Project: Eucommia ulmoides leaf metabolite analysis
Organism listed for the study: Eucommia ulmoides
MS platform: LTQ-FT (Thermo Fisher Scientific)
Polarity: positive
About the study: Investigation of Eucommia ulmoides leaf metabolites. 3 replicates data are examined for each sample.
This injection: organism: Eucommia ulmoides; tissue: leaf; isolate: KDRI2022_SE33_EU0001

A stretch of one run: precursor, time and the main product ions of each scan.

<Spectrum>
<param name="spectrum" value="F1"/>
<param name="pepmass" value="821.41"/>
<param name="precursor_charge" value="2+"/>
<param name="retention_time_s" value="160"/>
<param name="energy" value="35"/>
<mz_array>396.24 478.36 577.42 660.48 668.29 668.99 682.23 682.93 691.12 724.84 733.70 738.93 747.64 791.62 799.09 803.74 804.45 812.72 813.56 962.48 1133.58 1134.56 1169.52 1170.58 1226.46 1227.48 1246.67 1247.73</mz_array>
<intensity_array>27.1 27.0 16.8 14.9 40.0 22.6 56.9 32.9 19.1 30.0 36.2 48.6 15.4 17.1 29.2 23.1 53.4 100.0 16.5 15.2 36.0 20.7 43.5 22.1 52.2 21.1 43.7 18.5</intensity_array>
</Spectrum>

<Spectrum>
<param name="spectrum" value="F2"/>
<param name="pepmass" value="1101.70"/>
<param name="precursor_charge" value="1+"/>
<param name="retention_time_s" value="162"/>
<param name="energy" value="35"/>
<mz_array>339.32 485.39 514.45 607.28 632.30 647.43 665.28 745.30 892.42 970.36 988.31 1043.42 1073.54 1083.67</mz_array>
<intensity_array>8.5 17.3 4.6 11.1 6.0 21.8 100.0 5.4 5.6 4.2 5.7 19.7 5.4 27.6</intensity_array>
</Spectrum>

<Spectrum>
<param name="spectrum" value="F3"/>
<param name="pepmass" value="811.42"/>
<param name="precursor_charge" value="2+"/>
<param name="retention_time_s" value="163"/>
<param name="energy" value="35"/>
<mz_array>665.85 666.52 680.17 680.93 723.07 736.70 737.47 788.25 789.04 793.22 793.91 802.18 1065.48 1066.49 1164.56 1165.55 1166.58 1221.58 1222.59</mz_array>
<intensity_array>7.6 13.0 54.8 15.3 12.9 100.0 29.0 17.4 7.2 6.1 6.3 6.0 6.0 6.9 11.0 16.4 5.4 5.1 7.7</intensity_array>
</Spectrum>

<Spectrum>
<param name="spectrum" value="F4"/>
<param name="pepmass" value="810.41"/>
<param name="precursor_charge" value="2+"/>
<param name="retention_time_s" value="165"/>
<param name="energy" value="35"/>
<mz_array>666.06 679.97 722.60 727.58 736.53 788.01 793.17 994.53 1065.47 1164.46 1165.62 1221.56</mz_array>
<intensity_array>15.2 59.3 14.5 6.1 100.0 21.0 8.6 4.2 7.5 17.7 9.4 8.7</intensity_array>
</Spectrum>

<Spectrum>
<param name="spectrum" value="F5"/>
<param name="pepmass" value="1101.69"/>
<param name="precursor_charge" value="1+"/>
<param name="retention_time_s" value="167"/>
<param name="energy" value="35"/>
<mz_array>339.27 485.33 486.30 607.28 647.30 665.36 891.28 892.33 970.52 1043.46 1083.56</mz_array>
<intensity_array>7.0 15.9 5.0 9.2 25.1 100.0 5.3 8.3 7.1 20.2 23.8</intensity_array>
</Spectrum>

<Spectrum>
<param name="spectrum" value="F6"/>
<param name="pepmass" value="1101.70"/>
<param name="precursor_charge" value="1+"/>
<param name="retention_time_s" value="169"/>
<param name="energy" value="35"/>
<mz_array>339.07 485.33 486.28 504.33 598.40 607.23 647.43 665.37 859.31 891.54 892.42 970.41 988.57 1043.41 1083.64</mz_array>
<intensity_array>8.5 29.8 8.7 4.1 5.1 13.6 25.4 100.0 4.4 6.0 7.0 5.6 6.2 22.7 36.5</intensity_array>
</Spectrum>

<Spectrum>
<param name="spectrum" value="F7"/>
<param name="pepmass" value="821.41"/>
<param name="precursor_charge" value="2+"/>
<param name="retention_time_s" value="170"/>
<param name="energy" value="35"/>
<mz_array>396.20 478.31 577.41 583.31 648.19 668.56 677.11 682.20 682.84 691.03 701.99 725.09 730.28 733.82 739.02 799.14 804.24 812.36 813.08 962.45 1133.49 1134.47 1169.56 1170.60 1226.50 1227.55 1246.71 1247.67</mz_array>
<intensity_array>28.5 55.6 37.2 30.4 33.3 100.0 28.0 100.0 44.8 42.5 29.2 42.1 27.3 60.4 50.1 62.9 95.0 53.7 95.0 23.1 40.1 26.7 55.7 22.0 73.9 50.2 53.8 24.2</intensity_array>
</Spectrum>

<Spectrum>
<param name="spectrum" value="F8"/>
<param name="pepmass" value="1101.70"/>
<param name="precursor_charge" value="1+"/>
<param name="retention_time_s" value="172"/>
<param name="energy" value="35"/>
<mz_array>485.25 486.12 504.15 514.17 607.43 632.35 647.30 665.34 745.29 891.69 892.53 988.42 1042.93 1043.55 1083.55</mz_array>
<intensity_array>19.3 8.3 5.5 5.1 8.6 4.4 32.7 100.0 6.1 7.1 6.0 5.0 4.1 19.3 27.7</intensity_array>
</Spectrum>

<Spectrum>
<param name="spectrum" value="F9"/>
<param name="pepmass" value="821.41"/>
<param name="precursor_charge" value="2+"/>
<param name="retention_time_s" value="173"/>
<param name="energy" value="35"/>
<mz_array>396.22 478.29 583.48 648.31 660.19 668.47 677.03 682.55 683.43 691.22 702.16 724.97 739.11 747.97 799.17 804.16 805.06 812.46 813.09 1070.46 1133.58 1134.58 1169.47 1170.49 1226.49 1227.55 1246.57 1247.59</mz_array>
<intensity_array>18.4 22.4 18.5 20.5 16.3 51.5 20.5 71.9 16.7 23.0 18.7 22.2 37.7 15.1 19.8 44.5 24.2 44.9 100.0 15.8 32.6 17.9 29.9 18.2 40.8 22.5 37.0 24.4</intensity_array>
</Spectrum>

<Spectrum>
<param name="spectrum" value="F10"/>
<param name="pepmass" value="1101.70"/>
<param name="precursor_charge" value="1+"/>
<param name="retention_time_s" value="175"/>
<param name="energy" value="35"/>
<mz_array>485.31 486.27 504.40 598.48 607.37 632.25 647.31 665.31 891.34 892.41 970.48 988.56 1043.40 1083.63</mz_array>
<intensity_array>18.0 10.0 5.9 4.2 8.4 4.1 32.1 100.0 8.3 8.3 6.5 7.0 16.7 34.3</intensity_array>
</Spectrum>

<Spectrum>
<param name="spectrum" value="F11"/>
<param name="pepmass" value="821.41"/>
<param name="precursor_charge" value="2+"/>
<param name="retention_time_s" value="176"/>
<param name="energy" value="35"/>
<mz_array>396.28 478.19 577.33 648.36 668.32 669.07 677.11 682.44 690.98 693.62 724.96 733.75 739.01 799.30 804.44 812.46 813.16 962.48 1070.42 1133.54 1134.60 1169.48 1170.46 1226.57 1227.56 1246.59 1247.65 1363.75</mz_array>
<intensity_array>25.9 41.0 23.2 25.0 55.9 34.9 44.1 98.5 33.8 26.5 51.3 46.8 58.0 36.6 100.0 50.9 83.4 31.5 24.0 56.2 28.3 60.9 22.9 74.9 33.7 55.4 33.5 22.8</intensity_array>
</Spectrum>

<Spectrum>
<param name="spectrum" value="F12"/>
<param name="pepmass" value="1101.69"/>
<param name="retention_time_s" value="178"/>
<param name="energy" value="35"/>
<mz_array>339.20 485.23 486.21 504.31 514.33 607.35 647.37 665.29 892.34 970.55 1043.27 1083.60</mz_array>
<intensity_array>5.3 10.6 6.3 4.7 4.3 11.1 20.0 100.0 6.2 5.0 17.3 20.6</intensity_array>
</Spectrum>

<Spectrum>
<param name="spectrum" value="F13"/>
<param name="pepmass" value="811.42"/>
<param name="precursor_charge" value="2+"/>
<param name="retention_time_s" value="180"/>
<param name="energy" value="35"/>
<mz_array>666.26 667.02 680.27 681.10 722.63 723.25 728.10 736.77 737.49 788.30 789.04 793.66 1065.44 1066.52 1164.52 1165.56 1166.60 1222.69 1223.60</mz_array>
<intensity_array>15.0 4.1 59.6 14.0 4.7 12.7 6.1 100.0 34.1 13.1 5.8 9.0 5.5 8.3 8.6 16.3 5.7 5.4 4.1</intensity_array>
</Spectrum>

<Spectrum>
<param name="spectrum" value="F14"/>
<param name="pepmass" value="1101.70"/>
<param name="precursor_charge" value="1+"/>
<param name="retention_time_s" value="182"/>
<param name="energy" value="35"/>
<mz_array>339.31 485.24 486.29 607.35 647.26 665.32 891.20 892.25 988.51 1043.51 1083.67</mz_array>
<intensity_array>5.4 15.8 9.5 7.0 28.6 100.0 8.3 6.5 5.5 17.0 27.0</intensity_array>
</Spectrum>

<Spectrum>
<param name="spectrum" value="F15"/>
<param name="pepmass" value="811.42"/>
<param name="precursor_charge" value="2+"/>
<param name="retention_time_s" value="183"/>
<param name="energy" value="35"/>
<mz_array>665.83 666.61 680.11 680.98 722.38 722.99 727.73 736.69 737.53 788.21 789.06 793.23 794.05 801.84 1065.45 1066.54 1164.52 1165.58 1166.50 1221.55 1222.57</mz_array>
<intensity_array>6.4 10.5 48.4 10.8 5.1 10.9 4.3 100.0 19.9 19.3 5.3 6.1 6.4 6.1 6.3 5.8 15.5 12.9 4.2 6.6 6.1</intensity_array>
</Spectrum>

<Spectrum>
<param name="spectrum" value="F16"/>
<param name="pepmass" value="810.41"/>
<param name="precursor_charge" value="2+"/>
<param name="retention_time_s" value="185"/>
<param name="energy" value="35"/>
<mz_array>666.01 680.01 722.61 727.68 736.54 788.10 793.15 994.47 1065.46 1164.47 1165.67 1221.55 1222.54</mz_array>
<intensity_array>17.8 55.0 12.2 7.6 100.0 20.6 11.2 5.4 10.2 20.1 9.1 11.3 5.4</intensity_array>
</Spectrum>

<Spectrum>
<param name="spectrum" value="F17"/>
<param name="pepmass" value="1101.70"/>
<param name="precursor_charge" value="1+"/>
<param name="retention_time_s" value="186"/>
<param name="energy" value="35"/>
<mz_array>339.23 391.21 485.28 486.36 514.25 607.32 647.42 665.33 891.55 892.44 970.43 1043.43 1083.56</mz_array>
<intensity_array>4.4 4.3 13.9 5.8 6.1 9.8 23.9 100.0 5.4 4.7 5.5 14.2 24.0</intensity_array>
</Spectrum>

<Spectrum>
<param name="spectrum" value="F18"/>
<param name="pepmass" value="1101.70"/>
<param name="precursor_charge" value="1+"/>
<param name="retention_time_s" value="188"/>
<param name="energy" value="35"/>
<mz_array>485.34 486.30 504.24 607.30 632.21 647.38 665.34 892.29 970.42 1043.42 1073.52 1083.61</mz_array>
<intensity_array>18.9 7.7 4.6 11.2 6.9 26.7 100.0 7.6 8.3 22.3 7.9 30.8</intensity_array>
</Spectrum>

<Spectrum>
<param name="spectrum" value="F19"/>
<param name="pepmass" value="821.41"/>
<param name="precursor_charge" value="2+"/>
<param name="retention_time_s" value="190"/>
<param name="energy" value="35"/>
<mz_array>478.28 577.37 648.41 659.86 668.50 673.64 676.87 682.57 690.86 691.53 702.01 724.97 733.39 733.99 739.14 799.22 804.64 812.44 813.11 962.54 1070.42 1133.64 1169.42 1170.46 1226.51 1227.51 1246.63 1247.62</mz_array>
<intensity_array>35.5 36.9 24.2 24.1 72.7 21.1 21.5 98.3 31.6 20.3 22.3 28.7 31.2 20.9 60.1 45.2 67.0 63.7 100.0 23.4 21.2 37.2 51.0 27.2 76.4 37.8 58.2 30.4</intensity_array>
</Spectrum>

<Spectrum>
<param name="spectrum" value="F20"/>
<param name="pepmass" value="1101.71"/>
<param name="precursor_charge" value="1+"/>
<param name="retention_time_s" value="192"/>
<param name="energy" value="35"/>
<mz_array>339.27 485.25 486.17 607.25 647.31 665.36 891.31 1043.40 1083.60</mz_array>
<intensity_array>5.6 9.6 10.1 8.2 22.7 100.0 7.4 20.8 27.8</intensity_array>
</Spectrum>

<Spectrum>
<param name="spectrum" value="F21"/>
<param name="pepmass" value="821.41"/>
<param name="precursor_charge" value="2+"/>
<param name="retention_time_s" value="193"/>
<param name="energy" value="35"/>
<mz_array>396.36 478.33 577.37 668.55 673.74 677.15 682.47 683.41 690.68 693.70 702.00 725.11 739.09 747.62 791.78 799.21 800.09 803.83 804.64 812.72 813.45 1133.50 1169.41 1170.62 1226.55 1227.60 1246.57 1247.61</mz_array>
<intensity_array>20.3 21.1 14.9 54.8 18.6 19.0 78.7 14.5 17.9 14.4 16.7 34.4 54.8 18.1 14.1 30.5 17.9 21.5 55.2 100.0 30.2 32.0 38.4 16.9 43.7 21.4 38.5 27.8</intensity_array>
</Spectrum>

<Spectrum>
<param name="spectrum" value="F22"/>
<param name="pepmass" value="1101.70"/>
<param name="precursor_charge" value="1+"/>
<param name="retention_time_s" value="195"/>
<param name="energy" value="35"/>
<mz_array>339.18 485.28 486.19 607.42 647.33 665.36 745.28 891.62 1043.44 1083.60</mz_array>
<intensity_array>10.8 23.1 7.1 9.6 34.3 100.0 4.4 4.7 21.9 21.8</intensity_array>
</Spectrum>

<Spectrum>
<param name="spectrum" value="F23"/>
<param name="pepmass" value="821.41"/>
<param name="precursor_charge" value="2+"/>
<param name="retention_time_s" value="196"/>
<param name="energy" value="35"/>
<mz_array>478.26 583.43 647.82 648.51 668.31 668.93 676.89 682.54 690.76 693.61 702.06 733.57 739.08 798.92 800.06 804.12 804.93 812.78 813.58 962.41 1133.60 1134.56 1169.51 1170.52 1226.47 1227.54 1246.72 1247.67</mz_array>
<intensity_array>14.6 12.6 13.9 16.6 24.4 21.0 13.1 75.2 13.6 14.4 17.0 34.5 44.3 20.7 18.2 45.7 22.4 100.0 40.1 17.9 24.1 22.5 35.3 23.2 39.0 29.2 29.9 13.3</intensity_array>
</Spectrum>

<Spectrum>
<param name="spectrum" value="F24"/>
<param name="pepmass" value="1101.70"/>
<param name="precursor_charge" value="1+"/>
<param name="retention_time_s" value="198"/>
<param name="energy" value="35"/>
<mz_array>339.32 484.75 485.48 486.34 607.39 647.37 665.36 875.31 892.40 988.39 1043.51 1073.58 1083.64</mz_array>
<intensity_array>4.7 4.6 13.6 8.0 13.0 24.9 100.0 4.3 6.5 4.6 16.8 5.4 23.6</intensity_array>
</Spectrum>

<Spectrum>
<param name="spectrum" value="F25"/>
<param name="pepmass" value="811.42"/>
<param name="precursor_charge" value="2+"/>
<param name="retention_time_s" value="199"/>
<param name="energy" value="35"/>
<mz_array>666.60 680.25 680.99 722.99 728.07 736.91 737.95 788.26 789.08 793.62 802.14 1065.47 1066.52 1164.63 1165.59 1166.55 1222.59</mz_array>
<intensity_array>11.6 40.7 12.4 16.9 5.7 100.0 5.5 12.8 8.9 7.5 5.5 4.4 5.7 9.1 14.3 5.6 7.7</intensity_array>
</Spectrum>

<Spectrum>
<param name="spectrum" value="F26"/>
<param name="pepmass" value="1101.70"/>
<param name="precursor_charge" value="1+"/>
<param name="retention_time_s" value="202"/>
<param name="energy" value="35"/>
<mz_array>339.31 485.34 486.18 607.35 647.41 664.63 665.28 892.41 970.47 1043.46 1083.69</mz_array>
<intensity_array>6.2 13.9 7.7 7.1 21.8 4.8 100.0 7.1 5.0 16.8 27.8</intensity_array>
</Spectrum>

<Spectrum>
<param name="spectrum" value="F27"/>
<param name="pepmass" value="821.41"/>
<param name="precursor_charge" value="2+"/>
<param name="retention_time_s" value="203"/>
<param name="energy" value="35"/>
<mz_array>396.42 478.29 583.39 648.44 668.52 673.87 676.95 682.30 683.03 702.06 725.06 733.54 739.02 799.27 803.89 804.61 812.74 813.57 962.45 1133.47 1134.52 1169.49 1170.56 1226.50 1227.51 1246.56 1247.71 1363.64</mz_array>
<intensity_array>12.5 25.0 11.9 15.0 57.3 14.6 25.2 45.1 31.5 14.4 29.3 22.3 51.0 22.9 11.9 66.7 100.0 14.8 13.7 27.1 19.7 39.1 15.9 34.0 27.0 27.1 21.3 11.8</intensity_array>
</Spectrum>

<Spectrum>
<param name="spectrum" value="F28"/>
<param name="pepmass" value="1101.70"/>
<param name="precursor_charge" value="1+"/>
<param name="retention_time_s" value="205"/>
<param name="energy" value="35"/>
<mz_array>339.23 485.29 486.34 504.15 536.46 598.50 607.20 647.40 665.28 859.53 892.39 970.54 988.57 1043.46 1073.63 1083.75</mz_array>
<intensity_array>4.9 11.5 8.6 4.7 4.3 5.4 8.7 31.2 100.0 4.2 4.7 4.6 4.5 17.9 4.3 28.4</intensity_array>
</Spectrum>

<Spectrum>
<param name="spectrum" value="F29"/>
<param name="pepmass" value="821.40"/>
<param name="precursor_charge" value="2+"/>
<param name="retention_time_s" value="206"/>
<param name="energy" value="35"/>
<mz_array>478.32 577.33 648.44 668.53 677.05 680.51 682.55 691.36 693.60 701.92 725.00 733.59 739.10 799.15 804.22 805.15 812.43 813.13 962.42 1070.50 1133.52 1134.55 1169.46 1170.50 1226.57 1227.56 1246.58 1247.62</mz_array>
<intensity_array>23.4 16.2 17.9 63.4 46.2 15.7 95.8 21.6 16.1 17.2 25.9 36.5 66.2 36.9 63.0 24.3 46.3 100.0 20.4 17.7 40.7 19.3 45.4 23.7 41.6 30.4 42.5 31.2</intensity_array>
</Spectrum>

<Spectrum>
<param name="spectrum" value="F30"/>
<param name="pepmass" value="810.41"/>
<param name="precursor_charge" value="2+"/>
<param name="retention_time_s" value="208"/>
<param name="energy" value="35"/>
<mz_array>665.85 666.53 680.00 722.56 727.58 736.55 787.84 788.53 793.21 994.49 1065.51 1164.55 1165.62 1221.49 1222.58</mz_array>
<intensity_array>10.3 6.1 59.4 14.2 5.7 100.0 12.6 5.9 8.1 4.5 9.3 20.9 7.9 8.6 5.6</intensity_array>
</Spectrum>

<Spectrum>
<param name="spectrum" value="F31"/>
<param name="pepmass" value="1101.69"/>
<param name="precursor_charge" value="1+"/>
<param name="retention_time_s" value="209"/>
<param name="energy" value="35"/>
<mz_array>357.37 485.33 486.32 514.28 607.24 647.38 664.82 665.42 891.11 892.10 970.40 988.57 1043.34 1083.57</mz_array>
<intensity_array>4.5 17.1 7.1 4.7 8.6 19.8 8.4 100.0 5.8 4.5 4.9 4.7 22.1 27.0</intensity_array>
</Spectrum>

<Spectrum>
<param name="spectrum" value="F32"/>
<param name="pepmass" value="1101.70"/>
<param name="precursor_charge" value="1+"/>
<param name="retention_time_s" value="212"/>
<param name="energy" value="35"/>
<mz_array>339.31 485.41 486.27 504.26 607.38 647.49 665.30 745.20 891.43 892.23 988.33 1043.44 1083.75</mz_array>
<intensity_array>4.2 22.9 6.6 5.7 9.2 22.0 100.0 4.3 6.7 5.7 7.3 24.1 22.3</intensity_array>
</Spectrum>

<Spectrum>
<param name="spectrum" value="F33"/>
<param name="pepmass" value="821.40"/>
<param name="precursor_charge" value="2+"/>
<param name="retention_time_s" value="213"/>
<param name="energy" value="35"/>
<mz_array>396.32 478.33 577.38 648.22 668.33 669.11 673.85 676.90 677.61 680.42 682.54 691.08 702.12 733.60 738.98 799.11 804.57 812.75 813.54 962.51 1070.43 1133.52 1169.48 1170.57 1226.45 1227.49 1246.59 1247.60</mz_array>
<intensity_array>16.7 26.3 14.7 18.8 57.7 22.9 28.3 19.9 17.0 16.2 69.8 23.2 17.6 29.7 35.9 38.8 68.9 100.0 41.3 15.8 14.5 32.8 36.2 21.4 37.3 29.0 40.5 29.4</intensity_array>
</Spectrum>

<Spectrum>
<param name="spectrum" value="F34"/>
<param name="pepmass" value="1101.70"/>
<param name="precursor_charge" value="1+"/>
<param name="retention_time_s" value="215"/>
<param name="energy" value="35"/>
<mz_array>339.22 485.29 486.32 607.23 647.36 665.32 970.45 1043.52 1083.66</mz_array>
<intensity_array>6.5 14.5 13.3 9.1 23.1 100.0 4.9 19.9 29.4</intensity_array>
</Spectrum>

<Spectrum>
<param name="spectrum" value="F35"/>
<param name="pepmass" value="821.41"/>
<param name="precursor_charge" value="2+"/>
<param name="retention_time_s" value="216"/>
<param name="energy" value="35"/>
<mz_array>396.25 478.36 648.42 660.03 668.53 677.15 682.20 682.94 690.75 701.78 725.17 733.41 734.02 738.81 739.47 799.14 804.15 805.14 812.73 962.49 1059.60 1133.44 1169.49 1170.54 1226.59 1227.65 1246.63 1247.69</mz_array>
<intensity_array>12.6 23.3 14.7 15.9 59.6 27.9 48.9 18.7 16.3 13.8 21.4 13.9 14.2 21.7 15.6 22.8 55.1 19.7 100.0 12.0 12.3 30.3 33.4 23.1 48.1 13.7 39.6 17.3</intensity_array>
</Spectrum>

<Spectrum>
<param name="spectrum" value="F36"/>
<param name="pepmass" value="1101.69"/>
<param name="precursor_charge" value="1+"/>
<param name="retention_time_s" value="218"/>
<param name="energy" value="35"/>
<mz_array>339.19 485.33 486.32 504.14 607.36 647.26 665.27 745.44 891.40 892.40 1043.33 1083.56</mz_array>
<intensity_array>9.1 17.8 4.3 7.1 8.3 16.7 100.0 4.1 6.4 4.3 16.4 22.8</intensity_array>
</Spectrum>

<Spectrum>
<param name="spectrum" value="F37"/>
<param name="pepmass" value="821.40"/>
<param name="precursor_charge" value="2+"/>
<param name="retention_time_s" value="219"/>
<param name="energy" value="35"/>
<mz_array>478.29 648.39 668.57 677.11 682.34 683.04 691.14 693.74 701.98 725.20 733.34 734.09 739.04 790.67 791.46 799.16 804.28 805.06 812.38 813.04 1133.53 1134.52 1169.59 1170.58 1226.44 1227.54 1246.64 1247.57</mz_array>
<intensity_array>24.9 20.7 62.9 17.0 55.8 24.5 21.3 12.8 13.4 27.7 14.2 14.2 36.6 14.1 12.5 21.2 47.6 21.4 50.6 100.0 30.8 19.0 31.1 20.8 31.1 24.7 28.7 18.7</intensity_array>
</Spectrum>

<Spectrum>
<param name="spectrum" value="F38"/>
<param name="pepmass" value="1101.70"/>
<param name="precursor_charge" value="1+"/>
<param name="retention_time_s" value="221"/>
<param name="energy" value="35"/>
<mz_array>339.12 485.30 486.33 504.43 514.36 607.38 647.35 665.28 891.47 892.40 970.56 1043.47 1083.59</mz_array>
<intensity_array>6.9 20.4 9.2 5.3 5.3 13.8 31.8 100.0 5.3 6.2 8.5 23.5 29.1</intensity_array>
</Spectrum>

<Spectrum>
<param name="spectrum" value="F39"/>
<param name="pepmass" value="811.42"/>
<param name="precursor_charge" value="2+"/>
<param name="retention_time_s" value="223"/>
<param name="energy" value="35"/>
<mz_array>666.25 680.19 681.07 722.73 728.39 736.69 737.57 788.26 789.13 793.34 794.09 801.98 1065.52 1066.52 1164.52 1165.54 1166.66 1221.57 1222.56</mz_array>
<intensity_array>13.5 50.9 10.5 13.7 4.2 100.0 29.4 16.0 5.6 4.9 5.0 7.1 5.9 6.8 12.9 16.4 4.7 4.3 6.6</intensity_array>
</Spectrum>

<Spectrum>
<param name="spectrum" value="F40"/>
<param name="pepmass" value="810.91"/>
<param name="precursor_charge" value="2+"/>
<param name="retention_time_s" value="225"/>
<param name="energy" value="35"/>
<mz_array>665.87 666.48 679.86 680.48 722.61 736.57 737.45 787.92 788.52 793.56 1065.43 1164.57 1165.60 1221.60 1222.56</mz_array>
<intensity_array>8.1 6.5 31.9 21.6 12.7 100.0 6.6 9.8 8.3 7.0 7.3 18.1 7.9 7.2 4.2</intensity_array>
</Spectrum>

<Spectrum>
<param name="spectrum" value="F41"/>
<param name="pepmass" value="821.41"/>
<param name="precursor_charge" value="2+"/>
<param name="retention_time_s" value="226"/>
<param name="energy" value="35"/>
<mz_array>396.23 478.32 648.48 660.15 668.54 673.64 676.75 682.46 690.78 702.03 724.86 733.44 738.95 747.47 799.22 804.26 812.68 813.55 962.45 1070.41 1133.57 1134.53 1169.50 1170.60 1226.56 1227.51 1246.67 1247.52</mz_array>
<intensity_array>19.3 16.5 10.1 16.7 53.5 11.9 16.8 58.8 21.8 14.1 16.1 14.4 35.6 11.5 21.8 44.5 100.0 24.6 11.6 12.6 31.2 11.0 34.8 15.6 35.7 22.0 32.2 12.9</intensity_array>
</Spectrum>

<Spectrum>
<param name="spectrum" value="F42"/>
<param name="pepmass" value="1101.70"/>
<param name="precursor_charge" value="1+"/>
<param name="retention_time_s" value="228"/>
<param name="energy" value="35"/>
<mz_array>485.23 486.30 504.38 598.41 607.27 647.24 665.29 892.27 988.54 1043.56 1073.55 1083.61</mz_array>
<intensity_array>17.4 8.1 6.1 5.3 8.7 26.8 100.0 4.6 4.2 17.8 4.1 23.6</intensity_array>
</Spectrum>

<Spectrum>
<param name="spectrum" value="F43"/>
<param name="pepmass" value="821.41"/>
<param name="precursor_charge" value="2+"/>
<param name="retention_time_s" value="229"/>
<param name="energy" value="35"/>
<mz_array>396.33 421.33 478.26 648.57 668.58 677.16 682.61 690.81 691.50 701.80 725.08 733.44 739.06 799.65 804.35 805.23 812.76 813.62 962.45 1070.73 1133.55 1134.55 1169.53 1170.51 1226.47 1227.55 1246.62 1247.66</mz_array>
<intensity_array>12.7 11.6 16.2 12.0 51.7 22.1 64.6 22.8 13.3 12.9 29.8 20.7 37.2 18.7 63.4 13.8 100.0 21.2 19.9 12.9 21.6 19.5 37.1 14.3 30.0 17.3 24.8 15.0</intensity_array>
</Spectrum>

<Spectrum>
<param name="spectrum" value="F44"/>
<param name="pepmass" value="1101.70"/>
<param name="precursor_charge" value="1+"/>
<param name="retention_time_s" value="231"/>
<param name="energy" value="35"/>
<mz_array>485.23 486.27 607.35 647.31 665.36 745.62 891.51 892.36 970.54 1043.45 1083.65</mz_array>
<intensity_array>12.1 8.3 13.9 24.7 100.0 4.5 5.9 5.6 4.7 18.9 24.5</intensity_array>
</Spectrum>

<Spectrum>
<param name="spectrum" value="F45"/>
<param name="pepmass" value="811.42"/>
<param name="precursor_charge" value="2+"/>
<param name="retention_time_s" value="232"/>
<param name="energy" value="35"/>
<mz_array>665.92 666.71 680.20 680.98 722.47 723.13 728.15 736.72 737.49 788.29 789.08 793.41 802.09 1065.47 1066.52 1164.53 1165.61 1166.58 1222.55</mz_array>
<intensity_array>4.1 9.5 49.8 12.6 6.3 10.9 4.1 100.0 28.7 17.3 6.0 5.1 5.6 5.5 5.9 10.4 18.1 4.3 6.8</intensity_array>
</Spectrum>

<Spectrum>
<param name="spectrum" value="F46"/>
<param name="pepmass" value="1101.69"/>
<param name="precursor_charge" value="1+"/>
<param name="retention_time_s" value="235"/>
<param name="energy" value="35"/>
<mz_array>339.38 485.28 486.25 504.29 607.29 647.35 665.29 891.34 970.33 988.46 1043.44 1083.47 1084.08</mz_array>
<intensity_array>4.8 21.0 5.8 5.0 10.5 25.9 100.0 6.8 4.9 4.9 18.2 33.0 6.5</intensity_array>
</Spectrum>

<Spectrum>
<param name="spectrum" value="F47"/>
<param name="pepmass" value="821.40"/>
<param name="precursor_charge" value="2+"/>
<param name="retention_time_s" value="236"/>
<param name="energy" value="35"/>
<mz_array>396.26 478.33 648.47 659.98 668.26 668.92 673.76 676.88 682.26 682.93 702.20 724.86 733.65 739.12 790.62 798.89 804.29 804.99 812.68 813.57 1133.55 1134.57 1169.54 1170.52 1226.50 1227.62 1246.60 1247.70</mz_array>
<intensity_array>14.1 23.6 17.5 14.1 24.5 15.7 15.7 16.3 47.3 24.9 25.1 18.0 36.6 44.5 14.3 26.9 36.3 14.9 100.0 14.0 45.3 18.1 39.1 21.4 44.2 26.4 38.7 16.0</intensity_array>
</Spectrum>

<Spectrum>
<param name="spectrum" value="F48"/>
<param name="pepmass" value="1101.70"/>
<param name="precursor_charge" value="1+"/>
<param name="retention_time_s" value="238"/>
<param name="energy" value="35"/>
<mz_array>372.32 485.27 486.29 607.20 647.39 665.35 745.42 891.55 892.50 1043.46 1083.65</mz_array>
<intensity_array>4.1 14.4 7.2 9.5 28.5 100.0 6.2 4.6 5.8 20.8 23.1</intensity_array>
</Spectrum>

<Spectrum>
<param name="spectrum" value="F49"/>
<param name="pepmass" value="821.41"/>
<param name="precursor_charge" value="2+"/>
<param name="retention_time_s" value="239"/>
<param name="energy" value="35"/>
<mz_array>396.24 421.37 648.41 660.26 668.54 676.87 677.73 680.36 682.53 691.13 702.17 724.86 733.39 734.30 739.01 799.18 804.24 805.08 812.74 813.52 962.56 1133.55 1169.53 1170.52 1226.51 1227.51 1246.56 1247.58</mz_array>
<intensity_array>16.8 12.2 15.1 15.7 55.6 18.2 13.1 12.1 94.0 25.2 19.2 17.5 14.2 15.5 47.6 24.1 49.0 31.0 100.0 20.8 15.5 32.3 38.3 20.4 42.9 13.4 24.7 23.3</intensity_array>
</Spectrum>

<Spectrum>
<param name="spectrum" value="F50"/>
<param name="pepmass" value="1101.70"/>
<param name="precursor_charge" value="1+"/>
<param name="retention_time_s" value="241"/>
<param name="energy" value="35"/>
<mz_array>339.29 357.25 372.12 485.29 486.26 504.30 607.29 647.34 665.24 745.43 892.42 970.49 1043.45 1083.11 1083.76</mz_array>
<intensity_array>6.4 4.5 4.7 22.6 4.7 5.1 11.3 30.3 100.0 5.7 5.3 5.1 21.6 4.6 22.1</intensity_array>
</Spectrum>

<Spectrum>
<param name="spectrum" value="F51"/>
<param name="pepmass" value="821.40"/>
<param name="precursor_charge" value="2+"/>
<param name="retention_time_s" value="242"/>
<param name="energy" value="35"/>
<mz_array>421.29 478.24 577.36 659.72 668.64 677.03 682.33 682.95 691.11 693.73 701.87 724.87 730.15 733.53 739.10 799.16 804.23 805.04 812.44 813.12 962.48 1070.41 1133.53 1169.52 1226.53 1227.56 1246.59 1247.68</mz_array>
<intensity_array>24.4 32.4 24.4 22.5 81.9 48.4 97.2 38.9 53.3 32.8 24.1 28.3 25.4 54.3 100.0 59.0 87.5 31.2 71.7 89.3 23.9 31.9 52.3 56.1 78.1 41.6 77.4 26.3</intensity_array>
</Spectrum>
